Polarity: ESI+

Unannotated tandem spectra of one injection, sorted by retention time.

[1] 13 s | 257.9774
Large (over 10%): [80.948 82.945 191.041 191.077 200.041]
Small (up to 10%): [90.977 104.107 120.004 134.019 173.030 192.045 201.045 219.083]

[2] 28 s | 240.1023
Large (over 10%): [240.102]
Small (up to 10%): [56.952 64.066 74.976 81.095 84.960 109.065 110.035 128.046 129.170 137.060 151.984 181.050 213.901]

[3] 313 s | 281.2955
Large (over 10%): [82.945 281.295]
Small (up to 10%): [56.026 64.978 69.070 72.995 73.956 81.070 83.086 90.977 95.086 104.095 109.102 120.047 146.891 165.146 185.084 189.829 240.269 247.972 250.031 250.209]

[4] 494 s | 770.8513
Large (over 10%): [90.977 158.964 226.952 362.927]
Small (up to 10%): [54.979 83.978 91.890 95.004 113.900 205.762 210.112 312.018 313.938 315.381 321.200 334.963 439.402 443.677 562.219 711.001]
